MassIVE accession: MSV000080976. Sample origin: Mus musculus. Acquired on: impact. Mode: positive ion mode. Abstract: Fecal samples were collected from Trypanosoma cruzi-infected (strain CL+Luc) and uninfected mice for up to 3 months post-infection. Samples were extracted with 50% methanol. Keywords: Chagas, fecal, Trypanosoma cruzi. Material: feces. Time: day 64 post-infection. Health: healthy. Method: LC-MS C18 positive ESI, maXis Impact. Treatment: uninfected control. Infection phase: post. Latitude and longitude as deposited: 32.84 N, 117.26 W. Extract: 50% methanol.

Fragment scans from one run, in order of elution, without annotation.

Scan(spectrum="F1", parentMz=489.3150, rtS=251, MZ=np.array([86.1016, 116.0752, 120.0852, 140.0753, 183.0806, 229.0852, 229.1588, 233.1679, 234.1710, 261.1623, 262.1667, 263.1423, 297.1464, 345.1495]), y=np.array([39, 22, 62, 9, 21, 13, 29, 100, 14, 34, 10, 13, 26, 9]))

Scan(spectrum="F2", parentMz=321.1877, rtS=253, MZ=np.array([83.0911, 108.0855, 126.0956, 136.0798, 137.0840, 148.0792, 150.0955, 151.0981, 166.0896, 168.1058, 178.0905, 194.0849, 196.0998, 233.1678]), y=np.array([16, 67, 35, 77, 8, 25, 100, 8, 15, 68, 39, 17, 26, 7]))

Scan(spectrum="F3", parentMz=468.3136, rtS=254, MZ=np.array([110.0760, 120.0853, 156.0808, 157.0838, 166.0903, 180.1055, 285.1629, 344.1751, 345.1831, 346.1877, 420.2885, 422.2998, 466.2902, 468.3082]), y=np.array([47, 5, 100, 10, 8, 12, 6, 25, 48, 11, 5, 5, 9, 45]))

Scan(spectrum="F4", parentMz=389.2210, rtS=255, MZ=np.array([105.0747, 107.0894, 109.1076, 120.0854, 121.1054, 123.1204, 130.0689, 133.1060, 145.1051, 253.0904, 317.1957, 318.1995, 331.2088, 389.2176]), y=np.array([7, 8, 7, 8, 12, 7, 12, 9, 9, 7, 61, 14, 11, 100]))

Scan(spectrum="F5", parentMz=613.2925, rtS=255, MZ=np.array([337.2557, 338.2587, 343.1671, 344.1757, 462.2702, 463.2736, 467.2376, 468.2510, 469.2549, 480.2799, 481.2871, 498.2881, 593.3363, 594.3387]), y=np.array([31, 9, 7, 17, 100, 32, 8, 52, 23, 28, 9, 9, 31, 9]))

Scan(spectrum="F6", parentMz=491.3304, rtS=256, MZ=np.array([86.1016, 116.0759, 120.0852, 121.0897, 166.0914, 184.0783, 185.1691, 213.1636, 217.1375, 229.1590, 233.1680, 261.1643, 263.1434, 279.1748]), y=np.array([66, 12, 99, 13, 14, 39, 100, 52, 14, 12, 77, 21, 15, 63]))

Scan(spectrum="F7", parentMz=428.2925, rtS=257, MZ=np.array([86.1011, 103.0798, 110.0773, 120.0849, 130.0711, 131.0745, 132.0813, 145.1063, 146.0304, 149.1007, 159.0963, 185.1361, 272.1763, 361.2216]), y=np.array([9, 21, 6, 32, 6, 100, 7, 7, 10, 6, 13, 7, 7, 17]))

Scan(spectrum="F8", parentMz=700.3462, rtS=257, MZ=np.array([301.1574, 303.1744, 408.1586, 450.1714, 451.1775, 452.1789, 453.1757, 573.2396, 574.2454, 575.2548, 576.2607, 577.2645, 698.3232, 700.3376]), y=np.array([10, 5, 6, 100, 70, 17, 4, 19, 17, 30, 27, 11, 60, 84]))

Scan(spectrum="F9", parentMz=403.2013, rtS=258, MZ=np.array([105.0739, 123.0830, 131.0891, 133.1046, 137.0626, 149.1025, 173.1340, 273.1688, 329.2145, 331.1755, 332.1785, 345.1935, 351.2320, 403.1975]), y=np.array([6, 6, 4, 5, 5, 4, 5, 12, 9, 100, 15, 14, 4, 91]))

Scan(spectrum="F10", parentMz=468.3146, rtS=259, MZ=np.array([110.0757, 111.0782, 156.0809, 157.0844, 180.1057, 277.2184, 422.3039, 423.3043, 466.2949, 468.3087]), y=np.array([56, 6, 100, 8, 14, 3, 18, 5, 4, 88]))

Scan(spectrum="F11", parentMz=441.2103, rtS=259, MZ=np.array([117.0384, 145.0325, 146.0357, 149.0639, 177.0583, 178.0618, 265.1584]), y=np.array([4, 29, 3, 4, 100, 13, 10]))

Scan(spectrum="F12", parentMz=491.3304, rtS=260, MZ=np.array([86.1015, 116.0732, 120.0847, 166.0912, 180.1075, 184.0763, 185.1687, 186.1714, 199.1849, 213.1634, 233.1698, 263.1431, 279.1739, 345.1475]), y=np.array([63, 8, 49, 16, 10, 40, 100, 12, 23, 68, 16, 11, 34, 9]))

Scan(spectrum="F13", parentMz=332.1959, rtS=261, MZ=np.array([93.0746, 95.0903, 107.0900, 121.0693, 131.0896, 135.0844, 149.1366, 159.1205, 173.1363, 191.1461, 201.1309, 209.1574, 219.1410, 237.1514]), y=np.array([25, 31, 25, 25, 33, 39, 58, 35, 100, 49, 54, 30, 66, 27]))

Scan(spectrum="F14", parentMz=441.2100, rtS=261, MZ=np.array([131.0748, 145.0326, 177.0583, 178.0625, 251.1821, 265.1582, 269.1927]), y=np.array([5, 34, 100, 11, 4, 10, 9]))

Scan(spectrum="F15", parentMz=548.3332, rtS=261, MZ=np.array([86.1010, 157.1374, 173.0594, 185.1328, 190.0854, 199.1108, 227.1060, 242.1533, 270.1841, 327.2418, 340.1900, 355.2356, 454.3040, 529.2639]), y=np.array([57, 95, 48, 54, 43, 55, 94, 100, 55, 48, 41, 52, 46, 49]))

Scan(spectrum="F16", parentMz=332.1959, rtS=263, MZ=np.array([93.0744, 95.0899, 107.0896, 131.0899, 135.0839, 149.1371, 159.1211, 173.1363, 191.1457, 201.1308, 211.0788, 219.1406, 253.0875, 271.1005]), y=np.array([29, 31, 30, 38, 36, 49, 37, 83, 55, 51, 100, 71, 54, 31]))

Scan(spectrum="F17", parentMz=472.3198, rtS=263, MZ=np.array([103.0805, 110.0757, 117.0947, 124.0795, 131.0748, 132.0803, 133.0906, 156.0810, 157.0842, 180.1056, 347.1602, 405.2502, 469.3097, 470.3050]), y=np.array([20, 8, 7, 8, 100, 6, 10, 16, 9, 55, 10, 15, 20, 9]))

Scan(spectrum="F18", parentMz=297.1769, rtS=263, MZ=np.array([83.0924, 110.0645, 124.0804, 125.0862, 126.0950, 136.0797, 164.0742, 211.1259, 212.1330, 225.1418, 271.1486, 283.1488, 285.1623, 286.1665]), y=np.array([15, 25, 34, 19, 21, 28, 28, 38, 20, 24, 24, 16, 100, 25]))

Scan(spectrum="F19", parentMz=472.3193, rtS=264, MZ=np.array([86.1004, 95.0908, 103.0803, 110.0755, 131.0747, 133.1004, 135.1202, 156.0802, 180.1053, 199.1834, 303.1726, 405.2500, 469.3134, 470.3232]), y=np.array([27, 15, 33, 15, 100, 13, 14, 26, 56, 20, 18, 26, 31, 14]))

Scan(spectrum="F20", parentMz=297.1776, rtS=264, MZ=np.array([83.0905, 110.0650, 124.0797, 125.0868, 126.0962, 136.0798, 164.0750, 180.1079, 211.1269, 225.1402, 269.1285, 271.1452, 285.1634, 286.1670]), y=np.array([23, 34, 65, 31, 27, 33, 58, 24, 43, 35, 31, 30, 100, 32]))

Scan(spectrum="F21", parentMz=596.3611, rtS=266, MZ=np.array([343.1682, 344.1753, 345.1820, 346.1851, 468.2515, 469.2575, 470.2670, 471.2703, 472.2731, 593.3346, 594.3378, 596.3536]), y=np.array([41, 89, 68, 12, 18, 17, 100, 25, 5, 30, 17, 25]))

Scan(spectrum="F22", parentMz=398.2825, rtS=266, MZ=np.array([91.0594, 103.0795, 117.0956, 131.0745, 132.0784, 133.0691, 147.0838, 149.0769, 151.0807, 175.0791, 190.0912, 263.0861, 267.1223, 331.2090]), y=np.array([12, 14, 12, 100, 6, 6, 6, 8, 6, 8, 12, 16, 7, 10]))

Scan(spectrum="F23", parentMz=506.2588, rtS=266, MZ=np.array([86.1021, 120.0852, 144.0704, 154.0900, 180.1058, 182.0852, 200.0956, 227.1059, 228.0915, 269.1518, 295.1664, 309.0889, 313.1771, 314.1803]), y=np.array([31, 29, 17, 19, 37, 30, 100, 27, 33, 25, 26, 26, 88, 18]))

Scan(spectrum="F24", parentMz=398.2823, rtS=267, MZ=np.array([59.0569, 85.0710, 103.0799, 117.0962, 131.0745, 132.0766, 175.0784, 175.1374, 201.0922, 263.0850, 331.2116]), y=np.array([4, 5, 20, 7, 100, 3, 3, 5, 4, 5, 13]))

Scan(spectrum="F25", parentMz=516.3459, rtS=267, MZ=np.array([86.1024, 89.0648, 103.0801, 120.0849, 126.0275, 131.0746, 132.0769, 133.0901, 147.1189, 180.1069, 189.1137, 195.1270, 301.1590, 449.2751]), y=np.array([5, 5, 11, 8, 5, 100, 10, 6, 6, 10, 10, 10, 5, 9]))

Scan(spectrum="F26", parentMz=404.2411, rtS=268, MZ=np.array([331.2119, 332.2153, 404.2367]), y=np.array([100, 16, 18]))

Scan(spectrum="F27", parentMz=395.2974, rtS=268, MZ=np.array([95.0903, 103.0807, 117.0958, 131.0748, 145.1058, 146.0654, 147.0858, 175.0814, 180.1038, 189.1163, 201.0950, 234.1168, 271.1731, 359.2714]), y=np.array([4, 25, 5, 100, 4, 6, 4, 4, 3, 5, 5, 12, 4, 4]))

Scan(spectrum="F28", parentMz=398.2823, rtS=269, MZ=np.array([59.0556, 103.0800, 117.0946, 131.0746, 132.0778, 189.1146, 331.2119]), y=np.array([4, 25, 4, 100, 6, 3, 11]))

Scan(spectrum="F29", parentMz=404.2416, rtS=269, MZ=np.array([331.0839, 331.2121, 332.2162, 404.2361]), y=np.array([4, 100, 17, 18]))

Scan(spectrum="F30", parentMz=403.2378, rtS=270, MZ=np.array([331.2115, 332.2147, 403.2321]), y=np.array([100, 17, 72]))

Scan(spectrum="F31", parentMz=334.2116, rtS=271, MZ=np.array([93.0741, 95.0902, 109.1054, 119.0895, 123.0845, 133.1053, 137.0998, 175.1517, 185.1362, 193.1625, 203.1467, 211.1176, 221.1566, 257.1736]), y=np.array([20, 25, 20, 50, 33, 24, 38, 81, 37, 43, 63, 18, 100, 25]))

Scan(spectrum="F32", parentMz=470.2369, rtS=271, MZ=np.array([180.1068, 261.1264, 262.1298, 345.1469, 346.1502, 468.3077]), y=np.array([4, 21, 4, 100, 22, 3]))

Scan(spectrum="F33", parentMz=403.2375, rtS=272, MZ=np.array([331.2117, 332.2148, 403.2325]), y=np.array([100, 16, 73]))

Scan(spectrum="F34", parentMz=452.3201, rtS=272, MZ=np.array([110.0755, 156.0802, 159.1207, 253.1966, 271.2087, 281.2317, 287.2037, 397.3089, 406.3086, 407.3102, 408.3191, 415.3218, 450.2987, 452.3143]), y=np.array([44, 32, 5, 8, 6, 5, 5, 7, 29, 12, 4, 5, 13, 100]))

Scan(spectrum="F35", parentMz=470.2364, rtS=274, MZ=np.array([303.0534, 304.0560, 345.1476, 346.1506]), y=np.array([18, 3, 100, 22]))

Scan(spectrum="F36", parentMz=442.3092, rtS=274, MZ=np.array([103.0804, 124.0788, 131.0748, 133.1043, 140.1101, 147.1177, 157.1057, 163.1170, 209.1325, 228.0515, 253.1940, 353.2507, 371.2608, 375.2389]), y=np.array([29, 35, 100, 10, 27, 9, 17, 8, 9, 12, 26, 10, 12, 16]))

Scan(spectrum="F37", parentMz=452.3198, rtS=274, MZ=np.array([110.0753, 145.1057, 147.1212, 156.0814, 161.1376, 213.1689, 253.1965, 271.2090, 397.3137, 406.3099, 407.3103, 415.3264, 450.3011, 452.3143]), y=np.array([36, 9, 8, 34, 9, 8, 11, 16, 21, 21, 10, 12, 9, 100]))

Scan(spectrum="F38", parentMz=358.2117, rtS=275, MZ=np.array([93.0742, 105.0744, 107.0904, 119.0901, 121.1062, 131.0895, 133.1057, 145.1055, 147.0842, 161.1007, 185.1374, 199.1518, 227.1470, 245.1572]), y=np.array([43, 59, 45, 100, 48, 38, 41, 41, 87, 43, 35, 43, 51, 64]))

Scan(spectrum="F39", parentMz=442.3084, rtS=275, MZ=np.array([103.0802, 124.0786, 131.0749, 140.1114, 147.1213, 157.1044, 177.0576, 228.0508, 229.0557, 253.1935, 269.1928, 309.0923, 375.2342, 423.2891]), y=np.array([17, 33, 100, 25, 15, 14, 12, 29, 12, 18, 13, 18, 20, 13]))

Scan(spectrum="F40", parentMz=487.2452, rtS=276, MZ=np.array([131.0752, 133.1056, 147.1206, 159.1204, 197.1352, 199.1530, 213.1675, 243.1408, 307.2450, 308.2487, 335.2406, 353.2510, 354.2530, 371.2590]), y=np.array([15, 13, 16, 15, 18, 16, 13, 61, 56, 14, 26, 100, 33, 27]))

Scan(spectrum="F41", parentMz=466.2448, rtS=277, MZ=np.array([86.1018, 126.0261, 147.1203, 159.1216, 169.1375, 181.1371, 201.1678, 208.0668, 225.1633, 271.2076, 273.1641, 303.0522, 345.1478, 464.2786]), y=np.array([30, 37, 34, 23, 27, 60, 28, 21, 100, 29, 22, 45, 32, 32]))

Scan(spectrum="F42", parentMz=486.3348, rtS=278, MZ=np.array([103.0798, 126.0262, 131.0749, 133.1055, 147.1208, 156.0788, 331.1689, 353.2493, 359.1631, 360.1654, 369.2455, 419.2635, 465.2923, 484.2848]), y=np.array([17, 10, 100, 10, 12, 10, 15, 12, 52, 15, 10, 22, 9, 10]))

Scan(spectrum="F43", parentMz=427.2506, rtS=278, MZ=np.array([123.0597, 124.0429, 141.0699, 165.0946, 205.0642, 253.0855, 254.0771, 255.1010, 256.0856, 257.0863, 409.2361]), y=np.array([37, 8, 3, 9, 12, 22, 5, 100, 24, 3, 8]))

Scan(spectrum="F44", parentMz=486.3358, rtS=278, MZ=np.array([103.0797, 126.0268, 131.0744, 147.1197, 159.1221, 161.1372, 201.1692, 271.1485, 299.1442, 331.1675, 359.1637, 360.1669, 419.2644, 465.2887]), y=np.array([19, 10, 100, 12, 10, 11, 11, 9, 10, 30, 94, 22, 23, 12]))

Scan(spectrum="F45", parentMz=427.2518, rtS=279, MZ=np.array([123.0591, 124.0441, 145.1043, 159.1237, 161.1367, 165.0958, 205.0627, 206.0665, 253.0855, 255.1006, 256.0867, 257.0929, 291.2003, 409.2361]), y=np.array([31, 10, 4, 4, 4, 9, 16, 4, 21, 100, 28, 4, 6, 7]))

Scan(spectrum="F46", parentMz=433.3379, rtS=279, MZ=np.array([119.0896, 145.1053, 147.1210, 159.1213, 161.1366, 162.1165, 228.0511, 229.0585, 230.0617, 240.1095, 253.2006, 271.2087, 413.3090, 414.2326]), y=np.array([7, 11, 13, 12, 7, 8, 96, 100, 13, 9, 7, 7, 11, 7]))

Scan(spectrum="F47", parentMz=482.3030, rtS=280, MZ=np.array([110.0764, 126.0261, 131.0750, 156.0810, 175.1518, 201.1673, 208.0671, 215.1829, 331.1677, 339.2711, 358.1550, 359.1633, 360.1661, 464.2853]), y=np.array([15, 35, 18, 22, 13, 30, 19, 16, 33, 20, 21, 100, 19, 34]))

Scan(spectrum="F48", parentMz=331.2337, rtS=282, MZ=np.array([105.0747, 107.0897, 119.0898, 131.0893, 133.1053, 135.1202, 145.1049, 147.1208, 151.0793, 159.1207, 161.1373, 231.1415, 267.2130, 313.2191]), y=np.array([35, 34, 39, 31, 44, 38, 30, 42, 54, 39, 100, 29, 30, 30]))

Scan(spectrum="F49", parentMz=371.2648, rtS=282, MZ=np.array([105.0743, 119.0901, 133.1044, 145.1053, 147.1207, 157.1053, 159.1206, 173.1369, 185.1365, 199.1526, 259.1716, 335.2402, 353.2499, 371.2593]), y=np.array([14, 16, 19, 27, 17, 20, 34, 18, 15, 15, 26, 18, 57, 100]))

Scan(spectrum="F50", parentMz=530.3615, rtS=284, MZ=np.array([131.0747, 143.1109, 251.1819, 253.1974, 269.1926, 271.2106, 297.2248, 379.3022, 380.3049, 397.3118, 398.3151, 411.2206, 415.3235, 416.3269]), y=np.array([27, 14, 10, 9, 17, 13, 9, 41, 7, 100, 23, 9, 66, 17]))

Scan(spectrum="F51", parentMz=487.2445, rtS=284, MZ=np.array([136.0798, 154.0900, 166.0896, 180.1058, 182.0852, 267.1733, 295.1671, 353.2514, 355.2654, 356.2654, 359.1635, 371.2608, 372.2634, 373.2745]), y=np.array([19, 42, 21, 30, 100, 22, 74, 40, 93, 22, 18, 91, 26, 22]))

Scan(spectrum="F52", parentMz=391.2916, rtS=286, MZ=np.array([109.1062, 119.0904, 133.1044, 135.1210, 147.1206, 159.1207, 161.1359, 185.1367, 199.1514, 213.1677, 309.2614, 337.2550, 355.2656, 356.2697]), y=np.array([14, 22, 18, 21, 25, 19, 18, 15, 20, 17, 26, 21, 100, 26]))

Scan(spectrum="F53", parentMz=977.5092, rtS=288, MZ=np.array([355.2657, 356.2683, 373.2763, 374.2795, 375.2832, 391.2873, 781.5632, 782.5648]), y=np.array([51, 12, 100, 27, 3, 4, 7, 4]))

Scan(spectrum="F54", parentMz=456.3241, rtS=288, MZ=np.array([103.0797, 110.0758, 117.0957, 131.0746, 132.0779, 156.0811, 159.1242, 173.1355, 180.1053, 265.1565, 303.0534, 389.2531, 408.3257, 454.3327]), y=np.array([19, 17, 7, 100, 7, 17, 6, 6, 15, 6, 27, 22, 8, 33]))

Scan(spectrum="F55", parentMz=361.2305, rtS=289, MZ=np.array([81.0752, 95.0907, 107.0902, 109.1049, 119.0904, 121.1060, 131.0895, 145.1059, 149.0997, 163.1154, 201.1683, 211.1512, 229.1623, 247.1730]), y=np.array([41, 64, 41, 50, 43, 55, 46, 54, 68, 62, 42, 45, 50, 100]))

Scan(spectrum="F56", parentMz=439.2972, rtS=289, MZ=np.array([85.0337, 103.0802, 121.1052, 123.0483, 131.0741, 144.1074, 159.1196, 163.0798, 249.1885, 277.1835, 379.2174, 382.3203, 419.2453, 439.2939]), y=np.array([61, 37, 13, 96, 100, 26, 16, 16, 25, 98, 25, 18, 14, 25]))

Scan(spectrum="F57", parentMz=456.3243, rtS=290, MZ=np.array([59.0554, 103.0798, 110.0765, 117.0946, 131.0744, 132.0773, 175.1377, 189.1158, 389.2524, 453.3164, 454.3281]), y=np.array([3, 20, 4, 6, 100, 9, 4, 4, 22, 3, 7]))

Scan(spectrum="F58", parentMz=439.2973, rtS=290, MZ=np.array([85.0339, 103.0804, 109.1048, 123.0484, 131.0743, 132.0780, 137.0660, 144.0495, 149.1011, 231.1147, 249.1895, 277.1827, 382.3228, 400.3304]), y=np.array([16, 34, 8, 31, 100, 10, 11, 8, 8, 19, 10, 21, 22, 8]))

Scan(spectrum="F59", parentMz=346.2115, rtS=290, MZ=np.array([93.0745, 95.0900, 107.0902, 121.0687, 131.0892, 135.0851, 149.1366, 159.1208, 173.1363, 183.1199, 191.1466, 201.1308, 219.1418, 255.1619]), y=np.array([20, 35, 19, 22, 29, 26, 51, 32, 100, 20, 41, 77, 92, 20]))

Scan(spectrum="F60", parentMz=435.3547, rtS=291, MZ=np.array([131.0744, 145.1051, 146.0310, 147.1218, 159.1207, 161.1353, 213.1677, 253.1969, 255.2139, 271.2100, 281.2291, 381.3166, 382.3241, 399.3279]), y=np.array([26, 28, 32, 23, 30, 22, 27, 51, 26, 32, 43, 100, 21, 41]))

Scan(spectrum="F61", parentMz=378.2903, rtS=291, MZ=np.array([72.0862, 95.0900, 107.0898, 109.1051, 121.1057, 133.1041, 201.0938, 263.0839, 264.0860, 271.1691, 281.0940, 309.0938, 342.2474, 359.2723]), y=np.array([14, 16, 16, 17, 20, 16, 15, 100, 15, 20, 19, 15, 28, 31]))

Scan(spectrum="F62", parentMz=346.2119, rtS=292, MZ=np.array([81.0752, 93.0741, 95.0904, 107.0902, 121.0692, 131.0904, 133.1047, 135.0844, 149.1367, 159.1208, 173.1360, 191.1469, 201.1306, 219.1411]), y=np.array([34, 27, 36, 30, 22, 37, 24, 33, 54, 37, 100, 52, 48, 79]))

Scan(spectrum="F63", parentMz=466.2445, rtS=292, MZ=np.array([86.1016, 112.0798, 124.1161, 160.0827, 169.1374, 181.1376, 209.1322, 225.1633, 226.1660, 253.1579, 273.1666, 279.1743, 391.2584, 463.2804]), y=np.array([17, 15, 14, 15, 20, 50, 8, 100, 14, 14, 18, 19, 7, 8]))

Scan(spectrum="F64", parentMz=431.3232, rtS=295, MZ=np.array([95.0899, 119.0899, 135.1204, 145.1055, 147.1205, 157.1064, 159.1217, 171.1211, 199.1512, 213.1670, 227.1829, 255.2144, 413.3079, 414.3111]), y=np.array([15, 15, 12, 24, 16, 12, 20, 14, 17, 24, 17, 16, 100, 34]))

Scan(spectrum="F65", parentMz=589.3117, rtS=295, MZ=np.array([299.1429, 343.1679, 344.1742, 346.1943, 348.2108, 392.2013, 406.2137, 421.2382, 464.2212, 465.2268, 466.2343, 467.2392, 468.2441, 589.3036]), y=np.array([19, 40, 11, 7, 14, 9, 12, 16, 78, 64, 100, 25, 6, 24]))

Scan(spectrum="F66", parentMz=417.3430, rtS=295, MZ=np.array([132.0150, 133.1055, 145.1059, 147.1214, 159.1216, 161.1369, 173.1361, 199.1519, 213.1693, 228.0517, 229.0584, 302.1453, 381.3168, 399.3288]), y=np.array([29, 31, 40, 30, 35, 40, 28, 28, 34, 41, 54, 67, 74, 100]))

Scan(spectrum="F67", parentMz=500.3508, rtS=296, MZ=np.array([103.0795, 107.0903, 109.1053, 117.0583, 126.0249, 131.0745, 145.1032, 147.1204, 159.1202, 173.1368, 189.1192, 367.2674, 385.2766, 433.2813]), y=np.array([17, 8, 17, 9, 8, 100, 9, 9, 15, 10, 9, 11, 33, 20]))

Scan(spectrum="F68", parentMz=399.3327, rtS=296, MZ=np.array([107.0898, 109.1054, 119.0907, 145.1056, 147.1215, 149.0647, 157.1070, 159.1209, 161.1354, 199.1525, 213.1674, 227.1826, 381.3178, 382.3213]), y=np.array([21, 17, 24, 32, 25, 17, 24, 42, 23, 28, 35, 19, 100, 23]))

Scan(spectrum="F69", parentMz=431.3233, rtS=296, MZ=np.array([119.0902, 133.1054, 145.1056, 147.1214, 159.1211, 161.1380, 171.1205, 173.1364, 199.1519, 213.1660, 227.1824, 241.1987, 413.3078, 414.3106]), y=np.array([17, 19, 23, 21, 33, 19, 17, 16, 18, 24, 23, 17, 100, 34]))

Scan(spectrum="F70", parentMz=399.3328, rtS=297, MZ=np.array([107.0898, 109.1051, 119.0887, 133.1053, 145.1052, 147.1206, 159.1221, 171.1196, 173.1358, 213.1673, 227.1822, 255.2133, 381.3174, 382.3211]), y=np.array([20, 21, 18, 28, 44, 28, 32, 20, 17, 33, 22, 19, 100, 28]))

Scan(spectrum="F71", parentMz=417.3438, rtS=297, MZ=np.array([107.0897, 109.1047, 119.0898, 132.0154, 145.1056, 159.1205, 173.1367, 199.1512, 213.1677, 227.1843, 255.2132, 381.3182, 382.3209, 399.3287]), y=np.array([37, 31, 36, 30, 64, 47, 31, 32, 54, 31, 30, 100, 33, 67]))

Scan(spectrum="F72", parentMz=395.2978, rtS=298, MZ=np.array([147.0843, 151.0794, 161.1001, 163.0786, 175.0792, 175.1152, 185.1001, 245.1932, 255.1768, 273.1881, 330.2458, 359.2719, 360.2589, 377.2813]), y=np.array([54, 44, 28, 54, 40, 33, 28, 56, 31, 53, 96, 83, 59, 100]))

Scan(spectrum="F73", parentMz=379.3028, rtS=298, MZ=np.array([72.0851, 81.0749, 95.0906, 109.1053, 119.0906, 194.1202, 203.1826, 221.1931, 245.1932, 255.1755, 344.2610, 361.2870, 362.2718, 379.2978]), y=np.array([13, 7, 10, 11, 9, 8, 7, 6, 9, 7, 27, 12, 28, 100]))

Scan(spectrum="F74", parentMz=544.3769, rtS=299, MZ=np.array([103.0804, 117.0956, 131.0746, 147.1203, 162.1175, 253.1971, 355.2663, 365.2852, 383.2949, 411.2914, 429.3015, 430.3064, 457.3103, 477.3076]), y=np.array([11, 12, 72, 7, 17, 7, 7, 9, 10, 16, 100, 19, 8, 8]))

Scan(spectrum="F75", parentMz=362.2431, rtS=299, MZ=np.array([93.0744, 107.0902, 121.1040, 133.1055, 135.1209, 137.1004, 147.1208, 151.1149, 203.1836, 213.1671, 221.1937, 231.1775, 249.1876, 345.2100]), y=np.array([18, 15, 29, 17, 24, 16, 35, 17, 32, 18, 26, 24, 100, 16]))

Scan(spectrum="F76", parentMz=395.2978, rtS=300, MZ=np.array([147.0844, 151.0789, 161.0997, 163.0797, 175.0790, 175.1154, 227.1819, 245.1931, 255.1784, 273.1882, 330.2462, 359.2716, 360.2593, 377.2827]), y=np.array([59, 44, 33, 59, 39, 37, 30, 59, 29, 47, 90, 80, 50, 100]))

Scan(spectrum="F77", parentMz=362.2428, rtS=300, MZ=np.array([93.0746, 107.0889, 119.0897, 121.1050, 133.1055, 135.1205, 137.1007, 147.1212, 151.1157, 203.1830, 213.1666, 221.1936, 231.1783, 249.1886]), y=np.array([18, 19, 15, 39, 30, 24, 15, 35, 17, 38, 20, 38, 18, 100]))

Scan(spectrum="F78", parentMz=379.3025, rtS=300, MZ=np.array([72.0869, 81.0744, 95.0904, 109.1053, 129.0753, 133.1059, 145.1059, 147.0839, 163.0787, 245.1923, 344.2612, 361.2874, 362.2694, 379.2980]), y=np.array([27, 18, 23, 24, 19, 15, 14, 22, 15, 20, 29, 30, 34, 100]))

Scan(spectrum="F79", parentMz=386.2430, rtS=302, MZ=np.array([93.0748, 107.0898, 119.0899, 121.1059, 131.0892, 133.1056, 135.1209, 145.1057, 147.1220, 157.1057, 159.1208, 171.1206, 175.1156, 273.1882]), y=np.array([54, 52, 63, 54, 59, 100, 46, 66, 91, 59, 59, 57, 67, 62]))

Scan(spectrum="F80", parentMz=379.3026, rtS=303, MZ=np.array([147.0846, 151.0793, 161.0999, 163.0793, 175.0793, 175.1155, 203.1105, 245.1935, 255.1772, 273.1883, 344.2612, 345.2642, 361.2878, 362.2907]), y=np.array([44, 32, 21, 41, 37, 24, 20, 39, 19, 43, 100, 20, 94, 19]))

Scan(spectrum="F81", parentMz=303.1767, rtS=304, MZ=np.array([124.0811, 166.0902, 180.1055, 206.1147, 214.1138, 215.1220, 224.1269, 228.1276, 229.1375, 230.1451, 243.1526, 244.1538, 274.1306, 303.1741]), y=np.array([12, 9, 13, 6, 8, 20, 8, 9, 6, 15, 100, 15, 6, 21]))

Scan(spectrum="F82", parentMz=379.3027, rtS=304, MZ=np.array([147.0844, 151.0791, 161.1001, 163.0791, 175.0790, 175.1155, 203.1097, 245.1929, 255.1771, 273.1882, 344.2611, 345.2643, 361.2875, 362.2902]), y=np.array([44, 30, 23, 42, 36, 25, 19, 41, 21, 38, 100, 20, 93, 18]))

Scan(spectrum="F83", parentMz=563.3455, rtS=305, MZ=np.array([85.0331, 126.0265, 135.1210, 144.1055, 277.2192, 361.2375, 379.2504, 384.2238, 402.2344, 413.3095, 437.3380, 438.3231, 439.3265, 563.3375]), y=np.array([6, 22, 4, 7, 17, 4, 5, 5, 5, 8, 9, 57, 19, 100]))

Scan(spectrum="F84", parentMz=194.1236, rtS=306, MZ=np.array([79.0597, 91.0579, 92.0541, 93.0592, 106.0697, 115.0581, 117.0737, 118.0702, 119.0771, 132.0852, 134.1010, 135.0485, 152.1107, 153.1153]), y=np.array([4, 6, 41, 4, 5, 6, 9, 6, 9, 5, 20, 6, 100, 7]))

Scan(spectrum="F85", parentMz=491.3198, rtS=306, MZ=np.array([84.0857, 128.0751, 130.0907, 183.1890, 255.1738, 256.1754, 327.1979, 360.2162, 389.2092, 404.2323, 405.2411, 473.3030, 474.3075, 491.3128]), y=np.array([20, 25, 39, 30, 82, 14, 30, 13, 15, 29, 28, 100, 32, 20]))

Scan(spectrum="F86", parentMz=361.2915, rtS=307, MZ=np.array([109.1056, 123.1199, 135.0845, 147.0845, 151.0793, 163.0795, 175.0804, 175.1163, 245.1956, 324.2934, 325.2927, 341.3177, 344.2618, 361.2900]), y=np.array([25, 19, 20, 36, 37, 41, 28, 22, 33, 100, 19, 44, 47, 29]))

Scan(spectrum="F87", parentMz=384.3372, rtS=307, MZ=np.array([72.0861, 81.0752, 95.0906, 107.0905, 119.0895, 121.1057, 133.1056, 147.1207, 161.1358, 330.2800, 348.2931, 349.2963, 365.3175, 366.3213]), y=np.array([13, 5, 10, 7, 5, 8, 6, 7, 5, 8, 100, 26, 45, 17]))

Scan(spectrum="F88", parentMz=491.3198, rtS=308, MZ=np.array([84.0853, 128.0755, 128.1105, 130.0899, 149.0995, 183.1898, 255.1735, 327.1967, 360.2180, 404.2303, 405.2396, 473.3022, 474.3058, 491.3146]), y=np.array([37, 23, 24, 44, 23, 35, 100, 35, 19, 33, 22, 96, 27, 20]))

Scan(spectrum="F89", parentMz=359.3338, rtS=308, MZ=np.array([72.0856, 81.0747, 95.0906, 107.0901, 109.1059, 123.1187, 135.1208, 306.2822, 324.2925, 325.2948, 326.2988, 341.3187, 342.3142, 359.3298]), y=np.array([6, 4, 9, 3, 6, 4, 4, 8, 100, 12, 4, 42, 8, 7]))

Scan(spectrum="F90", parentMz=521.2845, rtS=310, MZ=np.array([197.1116, 197.1316, 215.1219, 227.1574, 328.2048, 447.2950, 448.2980, 519.3156]), y=np.array([3, 4, 5, 3, 5, 59, 12, 100]))

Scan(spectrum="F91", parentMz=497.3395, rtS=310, MZ=np.array([103.0798, 117.0964, 131.0743, 132.0782, 135.1216, 145.1052, 147.1195, 149.0998, 150.1040, 159.1214, 175.1154, 189.1309, 190.1336, 203.1472]), y=np.array([16, 10, 83, 9, 11, 8, 9, 100, 12, 9, 11, 43, 11, 12]))
